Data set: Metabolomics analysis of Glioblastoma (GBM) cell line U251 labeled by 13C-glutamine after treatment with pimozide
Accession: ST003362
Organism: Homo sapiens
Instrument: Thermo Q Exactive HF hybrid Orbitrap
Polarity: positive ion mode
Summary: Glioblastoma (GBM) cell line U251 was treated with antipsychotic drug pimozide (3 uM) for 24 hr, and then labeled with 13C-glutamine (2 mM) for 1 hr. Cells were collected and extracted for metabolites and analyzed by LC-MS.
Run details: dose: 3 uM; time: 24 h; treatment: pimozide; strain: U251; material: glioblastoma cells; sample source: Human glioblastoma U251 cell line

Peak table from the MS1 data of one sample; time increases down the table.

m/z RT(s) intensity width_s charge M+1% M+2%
121.101 400 1.7e5 2 - - -
398.238 400 1.7e5 1 1 31 -
121.087 400 1.2e6 2 - - -
123.055 400 8.0e5 2 1 8 17
138.091 400 5.1e5 12 1 10 -
128.070 400 4.9e5 2 - - -
352.196 400 3.5e5 1 1 27 -
183.101 400 3.0e5 2 - - -
290.159 400 2.7e5 2 - - -
324.201 400 2.5e5 2 1 27 -
131.081 400 2.2e5 3 - - -
246.089 400 1.9e5 2 - - -
410.237 400 1.9e5 2 1 28 -
188.128 400 1.9e5 2 - - -
318.190 400 1.8e5 2 - - -
161.092 400 1.8e5 2 - - -
125.071 400 1.7e5 10 - - -
204.086 400 1.7e5 2 - - -
192.032 400 4.4e5 1 - - -
102.127 400 4.0e5 12 - - -
260.148 400 1.8e5 2 - - -
354.211 400 1.7e5 2 1 17 -
129.066 400 6.4e5 2 - - -
292.175 400 2.3e5 2 - - -
219.142 400 6.8e5 6 - - -
144.102 400 4.0e5 4 - - -
69.045 400 3.0e5 11 - - -
104.107 400 1.1e6 12 - - -
136.062 400 5.0e5 2 - - -
114.091 401 3.8e5 11 - - -
171.076 401 2.0e5 2 - - -
176.992 401 4.4e5 4 - - -
132.077 401 1.9e5 2 - - -
74.096 401 2.3e5 12 - - -
487.177 401 8.8e5 1 1 22 -
194.117 401 6.5e5 12 - - -
165.991 401 2.9e5 3 - - -
560.798 401 2.4e5 2 2 58 -
375.141 401 1.8e5 2 - - -
122.081 401 5.8e5 2 - - -
361.125 401 5.5e5 2 1 14 -
345.130 401 5.3e5 10 1 17 9
299.089 401 4.5e5 9 1 13 -
373.124 401 2.9e5 2 1 16 -
198.974 401 2.8e5 4 - - -
357.130 401 2.7e5 10 - - -
419.163 401 2.1e5 2 - - -
435.161 401 2.0e5 2 - - -
287.089 401 7.5e5 9 1 13 -
301.104 401 3.0e5 9 1 15 -
267.120 401 2.7e5 8 - - -
282.048 401 9.1e5 3 1 10 8
285.130 401 3.4e5 8 1 15 -
311.146 401 2.8e5 8 - - -
269.136 401 2.8e5 9 - - -
283.115 401 2.8e5 8 1 18 -
341.156 401 2.7e5 8 1 17 -
403.195 401 2.1e5 7 1 22 -
313.161 401 2.0e5 8 - - -
271.115 402 6.7e5 8 - - -
329.156 402 6.2e5 8 1 14 -
345.151 402 3.7e5 8 1 16 -
343.172 402 1.8e5 8 - - -
385.183 402 2.5e5 8 - - -
197.078 402 3.5e5 8 - - -
327.141 402 2.5e5 8 - - -
211.094 403 2.2e5 8 - - -
253.104 403 2.1e5 8 - - -
173.078 404 2.8e5 10 - - -
163.042 405 2.7e5 4 - - -
233.063 405 2.9e5 3 - - -
258.662 406 6.1e5 3 1 7 -
155.974 406 2.6e5 10 - - -
140.068 406 2.4e5 8 - - -
171.076 406 4.9e5 4 - - -
156.102 406 2.6e5 5 - - -
259.164 406 2.0e5 3 - - -
385.127 406 2.5e5 2 1 17 -
203.052 406 6.1e5 4 - - -
61.028 407 7.3e5 11 - - -
229.103 407 3.1e5 7 - - -
225.034 407 1.8e5 3 - - -
250.081 407 9.7e5 6 1 9 -
335.094 408 2.6e5 3 1 14 -
146.092 409 1.4e6 2 1 6 -
371.112 409 2.3e5 2 1 18 -
284.157 409 1.9e5 2 - - -
101.060 409 4.3e5 2 - - -
100.075 409 3.2e5 3 - - -
120.102 409 2.6e5 7 - - -
401.153 409 2.6e5 8 1 18 -
343.114 409 2.5e5 7 1 15 -
327.119 409 2.4e5 9 1 16 -
283.094 409 2.2e5 9 - - -
266.055 410 3.8e5 1 - - -
152.022 410 3.7e5 2 - - -
360.750 410 2.9e5 2 2 54 -
178.992 410 2.0e5 2 - - -
216.922 410 1.9e5 9 - - -
180.105 410 6.1e5 2 - - -
96.922 410 6.0e5 2 - - -
246.912 410 3.7e5 2 - - -
98.919 410 2.1e5 2 - - -
181.033 410 2.0e5 1 - - -
248.870 410 1.7e5 1 - - -
112.895 410 7.6e5 1 - - -
325.132 410 5.0e5 1 - - -
179.035 410 4.7e5 1 - - -
114.893 410 3.0e5 1 - - -
207.988 410 2.0e5 1 - - -
262.885 410 1.9e5 1 - - -
424.863 410 1.2e6 1 - - -
220.901 410 1.2e6 1 - - -
452.894 410 1.1e6 1 1 12 24
206.886 410 9.3e5 1 - - -
384.907 410 8.0e5 1 - - -
247.165 410 7.5e5 1 - - -
290.886 410 7.3e5 1 - - -
276.871 410 6.6e5 1 - - -
342.860 410 5.8e5 1 - - -
602.883 410 5.2e5 1 - - -
372.889 410 4.9e5 1 - - -
234.916 410 4.6e5 1 - - -
454.852 410 4.4e5 1 - - -
522.839 410 3.8e5 1 - - -
304.862 410 3.6e5 1 - - -
372.849 410 3.5e5 1 - - -
536.857 410 3.5e5 1 - - -
440.875 410 3.2e5 1 - - -
440.837 410 3.2e5 1 - - -
290.846 410 3.1e5 1 - - -
304.902 410 3.0e5 1 - - -
604.839 410 2.9e5 1 - - -
188.074 410 2.9e5 1 - - -
426.861 410 2.8e5 1 - - -
590.825 410 2.8e5 1 - - -
508.825 410 2.6e5 1 - - -
222.899 410 2.3e5 1 - - -
316.919 410 2.2e5 0 - - -
232.896 410 2.1e5 2 - - -
478.834 410 1.9e5 0 - - -
260.002 410 1.8e5 1 - - -
518.924 411 1.4e6 1 1 18 17
326.886 411 1.3e6 1 - - -
476.876 411 1.2e6 1 - - -
506.865 411 1.2e6 1 - - -
520.882 411 1.2e6 1 - - -
450.936 411 1.2e6 1 - - -
558.878 411 1.0e6 1 - - -
586.910 411 1.0e6 1 - - -
640.879 411 8.5e5 1 - - -
300.945 411 7.8e5 1 - - -
108.948 411 6.8e5 1 - - -
492.850 411 6.7e5 1 - - -
192.909 411 6.6e5 1 - - -
588.867 411 6.4e5 1 - - -
534.898 411 6.3e5 1 - - -
394.873 411 6.2e5 1 - - -
574.851 411 5.5e5 1 - - -
656.852 411 4.9e5 1 - - -
670.870 411 4.6e5 1 - - -
382.948 411 4.6e5 1 - - -
600.926 411 4.5e5 1 - - -
722.880 411 4.4e5 1 - - -
532.939 411 4.2e5 1 - - -
544.864 411 3.8e5 1 - - -
358.873 411 3.8e5 1 - - -
466.909 411 3.8e5 1 - - -
176.936 411 3.7e5 1 - - -
642.836 411 3.4e5 1 - - -
140.081 411 3.3e5 1 - - -
410.848 411 3.1e5 1 - - -
139.098 411 3.1e5 1 - - -
462.861 411 2.9e5 1 - - -
163.097 411 2.8e5 1 - - -
736.898 411 2.7e5 1 - - -
522.881 411 2.7e5 1 - - -
724.839 411 2.7e5 1 - - -
328.884 411 2.7e5 1 - - -
738.855 411 2.7e5 1 - - -
560.835 411 2.6e5 1 - - -
694.849 411 2.4e5 1 - - -
366.974 411 1.1e6 1 - - -
156.076 411 1.0e6 2 - - -
638.922 411 1.0e6 1 - - -
624.906 411 8.9e5 1 - - -
516.965 411 8.3e5 1 - - -
378.899 411 7.1e5 1 - - -
654.895 411 7.1e5 1 - - -
706.906 411 5.9e5 1 - - -
652.938 411 5.6e5 1 - - -
708.866 411 5.1e5 1 - - -
626.863 411 5.0e5 1 - - -
692.891 411 4.6e5 1 - - -
285.155 411 4.1e5 2 - - -
668.912 411 3.2e5 1 - - -
446.886 411 3.0e5 1 - - -
720.923 411 2.8e5 1 - - -
678.875 411 2.7e5 1 - - -
598.968 411 2.4e5 1 - - -
